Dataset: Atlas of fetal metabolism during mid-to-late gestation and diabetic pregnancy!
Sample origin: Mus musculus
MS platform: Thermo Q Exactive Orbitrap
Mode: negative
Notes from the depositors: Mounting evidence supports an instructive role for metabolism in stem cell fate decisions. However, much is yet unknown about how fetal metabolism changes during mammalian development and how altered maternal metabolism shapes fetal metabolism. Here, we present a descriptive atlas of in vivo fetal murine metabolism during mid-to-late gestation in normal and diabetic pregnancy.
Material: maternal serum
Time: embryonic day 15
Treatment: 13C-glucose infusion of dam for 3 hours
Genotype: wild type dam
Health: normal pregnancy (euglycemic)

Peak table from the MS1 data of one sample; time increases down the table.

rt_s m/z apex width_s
626 644.922 1.9e4 26
626 269.248 1.8e4 16
626 118.903 1.6e4 351
626 256.889 1.5e4 13
626 374.842 1.4e4 16
626 236.892 1.4e4 16
626 236.172 1.3e4 19
629 118.940 3.3e5 22
629 316.871 9.2e4 19
629 183.998 8.8e4 39
629 330.849 7.7e4 19
629 194.852 7.5e4 13
629 412.841 6.9e4 19
629 238.890 6.1e4 19
629 239.139 5.7e4 378
629 466.970 4.7e4 19
629 173.068 3.9e4 20
629 134.914 3.8e4 22
629 258.990 3.0e4 20
629 143.070 2.8e4 378
629 368.008 2.7e4 33
629 623.898 2.6e4 19
629 238.107 2.4e4 361
629 488.952 2.4e4 20
629 352.870 2.4e4 16
629 374.852 2.3e4 19
629 218.943 2.1e4 19
629 272.913 2.0e4 26
629 158.125 1.9e4 361
629 316.880 1.8e4 16
629 442.015 1.8e4 13
629 704.938 1.6e4 13
629 748.896 1.6e4 16
629 241.216 1.6e4 26
629 180.941 1.5e4 16
629 120.936 1.4e4 13
632 130.021 4.0e5 23
632 176.018 2.7e5 23
632 232.882 1.6e5 26
632 131.024 1.4e5 23
632 434.823 1.0e5 19
632 113.013 6.5e4 13
632 86.031 4.0e4 13
632 158.933 3.9e4 19
632 294.885 3.2e4 23
632 96.972 2.9e4 20
632 336.867 2.7e4 26
632 412.852 2.6e4 19
632 136.951 2.3e4 16
632 296.920 2.0e4 16
632 220.146 2.0e4 19
632 128.070 2.0e4 30
632 428.816 1.8e4 13
632 110.023 1.6e4 56
632 261.149 1.3e4 22
636 336.857 3.3e5 23
636 84.008 2.6e5 498
636 194.935 2.3e5 26
636 182.988 1.2e5 23
636 456.805 7.5e4 20
636 352.831 5.9e4 23
636 96.949 5.5e4 23
636 314.885 4.8e4 29
636 338.853 4.6e4 23
636 249.144 2.7e4 20
636 427.994 2.5e4 26
636 472.779 1.7e4 16
636 96.978 1.2e4 33
639 85.028 2.5e5 26
639 192.012 1.5e5 16
639 308.047 1.5e5 33
639 291.996 1.4e5 13
639 430.915 1.0e5 16
639 362.918 6.5e4 16
639 408.933 6.4e4 13
639 332.949 4.0e4 40
639 312.932 3.6e4 20
639 111.020 3.1e4 23
639 111.038 3.0e4 20
639 151.038 1.6e4 201
639 142.086 1.6e4 222
639 113.059 1.2e4 325
642 264.951 2.2e5 30
642 191.992 2.1e5 17
642 113.014 2.0e5 23
642 372.969 1.8e5 27
642 192.049 1.8e5 23
642 192.031 1.5e5 26
642 217.014 1.4e5 23
642 293.996 1.1e5 30
642 524.974 1.1e5 20
642 114.017 1.0e5 23
642 147.028 9.9e4 26
642 326.942 8.5e4 20
642 406.990 8.0e4 17
642 408.944 7.0e4 23
642 95.005 5.6e4 13
642 313.978 5.2e4 20
642 407.994 5.1e4 13
642 173.031 4.1e4 26
642 250.985 4.1e4 30
642 425.001 4.0e4 17
642 218.018 3.7e4 20
642 184.951 3.6e4 67
642 84.020 3.3e4 20
642 94.991 3.2e4 33
642 505.090 3.0e4 30
642 374.958 3.0e4 37
642 298.002 2.9e4 30
642 130.997 2.7e4 23
642 128.010 2.6e4 23
642 522.055 2.4e4 13
642 296.981 2.4e4 20
642 154.997 2.3e4 27
642 172.949 2.2e4 20
642 85.003 1.8e4 320
642 102.026 1.3e4 112
642 155.106 1.3e4 76
642 99.007 1.3e4 76
646 191.049 3.7e5 27
646 191.007 2.3e5 26
646 191.053 2.2e5 20
646 190.982 2.1e5 23
646 191.000 2.1e5 23
646 191.033 1.5e5 23
646 421.001 1.0e5 20
646 267.961 6.5e4 37
646 422.004 5.5e4 20
646 407.003 4.8e4 20
646 423.007 4.0e4 20
646 192.037 3.9e4 23
646 152.034 3.7e4 381
646 312.941 3.7e4 24
646 193.957 3.5e4 20
646 184.952 3.3e4 36
646 216.019 2.7e4 23
646 111.019 2.5e4 81
646 450.946 2.4e4 24
646 619.990 2.2e4 23
646 623.048 2.1e4 13
646 170.081 1.7e4 351
646 414.941 1.6e4 17
646 184.925 1.6e4 44
646 384.899 1.2e4 17
649 407.033 3.2e5 20
649 191.036 2.1e5 20
649 408.037 1.7e5 20
649 191.056 1.6e5 20
649 190.997 1.3e5 20
649 503.004 8.6e4 20
649 191.039 8.5e4 20
649 619.035 8.3e4 20
649 189.124 7.7e4 24
649 620.038 6.0e4 20
649 402.106 5.7e4 30
649 504.007 5.1e4 20
649 621.042 4.5e4 17
649 110.995 3.5e4 17
649 622.044 3.0e4 17
649 338.987 2.9e4 20
649 110.976 2.1e4 23
649 506.013 1.8e4 17
649 180.065 1.7e4 56
649 540.950 1.5e4 13
652 371.973 4.1e4 30
652 330.951 3.5e4 24
652 232.987 3.2e4 34
652 507.155 2.5e4 17
652 616.113 2.4e4 20
652 205.158 2.3e4 322
652 288.994 2.2e4 17
652 94.955 2.0e4 88
652 442.982 1.9e4 24
652 250.144 1.8e4 365
652 500.082 1.7e4 30
652 86.023 1.4e4 312
656 131.081 2.2e5 30
656 191.091 1.6e5 27
656 182.896 1.1e5 20
656 427.008 1.0e5 34
656 216.010 2.6e4 45
656 246.990 2.3e4 21
656 526.949 1.9e4 17
656 220.146 1.6e4 322
656 185.153 1.6e4 214
656 261.149 1.5e4 316
659 182.955 9.1e4 119
659 228.974 6.9e4 51
659 191.043 6.8e4 14
659 184.988 4.0e4 31
659 169.010 3.8e4 48
659 182.946 3.6e4 48
659 408.955 3.4e4 37
659 448.990 2.6e4 28
659 430.926 1.9e4 27
659 370.944 1.8e4 35
659 286.933 1.5e4 76
662 190.991 3.6e5 27
662 310.977 1.8e5 48
662 184.934 4.0e4 30
662 158.933 2.2e4 35
662 88.002 1.5e4 351
662 326.951 1.3e4 24
666 234.982 1.6e5 52
666 251.040 5.0e4 28
666 333.962 2.0e4 45
666 238.899 1.5e4 21
666 122.031 1.2e4 322
669 182.991 1.3e5 37
669 182.898 1.1e5 10
669 184.893 3.9e4 51
669 348.933 1.8e4 31
669 446.069 1.2e4 31
673 274.975 4.7e4 45
673 424.088 3.4e4 45
673 250.956 3.2e4 45
673 354.941 2.1e4 49
673 430.936 1.9e4 39
673 521.980 1.9e4 21
673 394.951 1.3e4 49
673 261.006 1.2e4 21
676 101.059 3.6e5 263
676 182.934 1.0e5 28
676 190.988 9.7e4 21
676 332.959 8.3e4 45
676 166.050 2.6e4 94
676 187.119 2.5e4 28
676 191.991 2.4e4 21
676 386.032 2.0e4 28
676 129.999 1.9e4 312
676 395.103 1.7e4 14
680 159.112 9.4e4 28
680 279.072 6.1e4 25
680 199.105 3.3e4 25
680 243.095 2.2e4 25
680 156.893 2.1e4 32
680 301.053 2.0e4 28
680 340.946 1.4e4 42
683 240.869 4.4e4 28
683 182.995 3.8e4 69
683 162.892 3.6e4 32
683 234.871 3.2e4 25
683 238.869 3.1e4 28
683 160.891 2.8e4 32
683 159.892 2.4e4 32
683 265.077 2.1e4 25
683 242.871 1.9e4 25
683 214.938 1.8e4 46
683 164.894 1.7e4 32
683 236.869 1.6e4 25
683 239.870 1.5e4 25
683 335.046 1.4e4 76
683 158.892 1.4e4 25
687 248.022 5.3e4 29
687 134.971 3.2e4 42
687 237.870 3.1e4 25
687 254.912 1.8e4 73
687 204.032 1.8e4 25
687 161.892 1.6e4 32
687 305.069 1.2e4 14
690 182.991 1.1e5 18
690 194.945 6.1e4 83
690 196.927 5.3e4 46
690 236.920 2.7e4 39
690 194.939 2.4e4 56
690 254.918 2.2e4 36
690 182.942 1.6e4 18
694 118.950 1.1e5 53
694 224.914 7.9e4 35
694 184.952 3.2e4 56
694 290.028 2.3e4 42
694 260.891 2.3e4 32
694 238.909 2.2e4 35
694 294.903 2.0e4 35
694 134.924 1.8e4 46
694 171.076 1.3e4 49
694 274.905 1.3e4 35
694 171.959 1.2e4 32
698 188.938 1.4e5 39
698 158.942 1.3e5 42
698 182.938 6.8e4 21
698 136.960 6.6e4 49
698 228.931 6.6e4 32
698 204.912 6.1e4 39
698 182.930 5.4e4 85
698 138.940 5.4e4 49
698 206.948 5.2e4 39
698 250.947 4.4e4 46
698 286.012 3.6e4 46
698 180.951 3.3e4 49
698 264.907 2.6e4 32
698 174.916 2.5e4 46
698 244.905 2.4e4 32
698 240.888 2.1e4 28
698 272.018 2.1e4 39
698 312.010 2.0e4 32
698 307.994 1.9e4 25
698 300.901 1.9e4 39
698 360.867 1.9e4 28
698 167.943 1.5e4 42
698 220.898 1.4e4 39
698 378.878 1.4e4 25
701 184.966 1.1e5 59
701 140.977 8.4e4 46
701 231.991 7.7e4 31
701 94.991 7.2e4 56
701 320.894 4.1e4 28
701 394.076 2.2e4 31
701 358.878 1.9e4 25
701 360.886 1.5e4 21
701 400.860 1.4e4 25
701 336.868 1.2e4 46
705 153.065 5.4e4 34
705 323.145 2.4e4 34
705 260.928 1.7e4 28
705 135.055 1.5e4 34
705 178.902 1.4e4 42
705 398.871 1.3e4 28
708 327.030 2.5e4 27
708 184.989 2.5e4 17
712 287.038 8.0e4 37
712 357.025 2.5e4 17
712 303.012 1.8e4 37
715 216.927 8.2e4 76
715 246.991 5.0e4 31
715 267.035 4.9e4 37
715 381.088 1.9e4 30
715 511.118 1.4e4 20
715 314.904 1.2e4 70
718 433.143 1.8e5 27
718 145.077 1.1e5 27
718 269.072 9.6e4 30
718 419.148 8.7e4 27
718 291.054 8.0e4 37
718 308.056 7.8e4 83
718 94.991 7.5e4 24
718 117.927 6.6e4 44
718 145.052 6.0e4 27
718 281.030 6.0e4 30
718 245.053 5.8e4 30
718 385.014 5.4e4 31
718 343.033 4.2e4 30
718 154.060 4.0e4 57
718 199.068 3.9e4 30
718 413.139 3.5e4 27
718 449.117 3.5e4 27
718 293.175 3.4e4 371
718 176.934 3.4e4 90
718 455.125 3.3e4 30
718 145.107 3.3e4 20
718 184.952 2.8e4 76
718 114.932 2.5e4 64
718 181.058 2.3e4 24
718 369.151 2.3e4 24
718 307.028 2.2e4 37
718 397.039 2.1e4 27
718 198.916 2.0e4 73
718 359.106 2.0e4 27
718 417.153 1.9e4 27
718 145.072 1.8e4 27
718 459.140 1.7e4 24
718 230.075 1.6e4 30
718 118.925 1.5e4 81
718 497.245 1.5e4 17
718 377.160 1.4e4 20
718 276.894 1.4e4 73
718 341.044 1.3e4 20
718 329.037 1.3e4 17
718 251.961 1.3e4 70
718 644.229 1.3e4 14
722 237.123 3.4e5 371
722 229.079 3.0e5 30
722 169.097 2.5e5 74
722 353.177 1.7e5 24
722 251.061 1.6e5 30
722 291.203 1.4e5 24
722 243.074 1.2e5 24
722 397.166 6.8e4 24
722 481.271 6.7e4 20
722 356.185 6.3e4 27
722 351.181 5.9e4 27
722 427.007 5.5e4 34
722 329.158 5.2e4 24
722 423.035 4.9e4 24
722 447.006 4.1e4 30
722 115.919 3.7e4 30
722 201.063 3.5e4 27
722 165.063 3.1e4 24
722 601.230 3.0e4 24
722 445.017 2.9e4 34
722 479.276 2.8e4 24
722 321.058 2.7e4 30
722 615.093 2.7e4 24
722 457.018 2.7e4 34
722 521.263 2.6e4 24
722 435.122 2.5e4 24
722 591.122 2.3e4 24
722 425.024 2.3e4 27
722 143.081 2.2e4 30
722 265.047 2.1e4 20
